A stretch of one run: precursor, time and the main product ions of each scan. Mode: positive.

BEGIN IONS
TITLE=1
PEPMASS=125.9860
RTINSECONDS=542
58.066 29
83.062 25
84.046 23
84.961 103
91.037 22
109.077 34
124.087 999
END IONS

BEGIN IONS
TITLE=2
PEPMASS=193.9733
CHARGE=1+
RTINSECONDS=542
59.050 40
68.983 44
82.014 74
86.994 120
87.995 31
88.992 46
89.060 81
100.025 241
101.027 66
102.022 94
105.004 142
106.005 53
107.002 37
110.010 117
112.008 32
118.035 67
120.034 32
128.019 999
129.022 293
130.017 345
146.030 230
147.031 61
148.029 75
151.035 79
END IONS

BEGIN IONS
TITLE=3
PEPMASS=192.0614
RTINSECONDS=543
59.050 29
68.984 39
82.014 56
86.993 82
100.025 155
101.027 21
105.004 75
110.010 130
111.011 21
118.035 46
128.019 999
129.022 146
130.017 116
131.085 37
146.030 211
147.033 32
148.029 20
151.035 90
159.117 72
END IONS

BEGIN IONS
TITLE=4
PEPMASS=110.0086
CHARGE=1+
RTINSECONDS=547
69.046 516
70.066 999
108.081 773
END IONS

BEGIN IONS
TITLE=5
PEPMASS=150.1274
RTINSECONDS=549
68.983 38
82.014 77
86.993 100
89.060 226
100.025 278
105.004 172
110.010 68
118.035 124
123.015 45
123.041 18
128.019 693
129.022 66
134.060 70
135.105 30
146.030 200
148.114 44
150.128 999
END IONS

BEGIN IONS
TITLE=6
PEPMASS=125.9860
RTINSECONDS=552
81.071 22
83.062 31
84.961 97
109.078 23
124.087 999
END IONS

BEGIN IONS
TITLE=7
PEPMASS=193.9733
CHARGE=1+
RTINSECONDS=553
59.050 43
68.983 64
82.014 77
84.013 21
86.994 126
88.992 41
89.060 114
100.025 261
101.027 61
102.023 87
105.004 168
107.002 44
110.009 137
112.008 53
118.035 85
128.019 999
129.020 324
130.018 349
146.030 242
147.033 79
148.029 90
151.035 101
END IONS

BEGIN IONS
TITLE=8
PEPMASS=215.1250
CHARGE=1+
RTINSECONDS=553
84.957 66
84.961 296
88.077 84
92.951 291
102.972 81
143.998 85
169.816 79
215.126 999
END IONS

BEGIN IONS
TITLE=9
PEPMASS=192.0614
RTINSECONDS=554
59.050 23
68.984 28
82.015 57
86.994 69
100.025 166
105.004 79
110.010 130
118.036 50
128.019 999
129.022 150
130.018 119
131.086 38
146.030 205
147.033 36
148.029 27
151.035 86
159.117 62
END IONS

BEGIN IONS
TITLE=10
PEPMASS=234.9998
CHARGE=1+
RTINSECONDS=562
152.949 342
170.958 737
192.083 196
194.097 999
END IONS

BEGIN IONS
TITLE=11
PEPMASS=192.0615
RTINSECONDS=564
68.983 29
82.014 56
86.994 70
100.025 154
101.027 21
105.004 64
110.010 127
111.011 20
118.035 48
128.019 999
129.022 166
130.017 113
131.086 28
146.030 225
147.031 36
148.029 24
151.035 106
159.117 58
160.122 20
END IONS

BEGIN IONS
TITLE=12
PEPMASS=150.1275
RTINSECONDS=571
68.983 39
82.015 56
86.993 86
89.060 165
100.025 270
101.026 14
105.004 139
110.009 72
118.035 127
123.965 29
128.019 598
129.022 49
134.060 75
146.032 163
148.114 51
150.128 999
END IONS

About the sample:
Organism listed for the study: Law enforcement seizures, Powder
Preparation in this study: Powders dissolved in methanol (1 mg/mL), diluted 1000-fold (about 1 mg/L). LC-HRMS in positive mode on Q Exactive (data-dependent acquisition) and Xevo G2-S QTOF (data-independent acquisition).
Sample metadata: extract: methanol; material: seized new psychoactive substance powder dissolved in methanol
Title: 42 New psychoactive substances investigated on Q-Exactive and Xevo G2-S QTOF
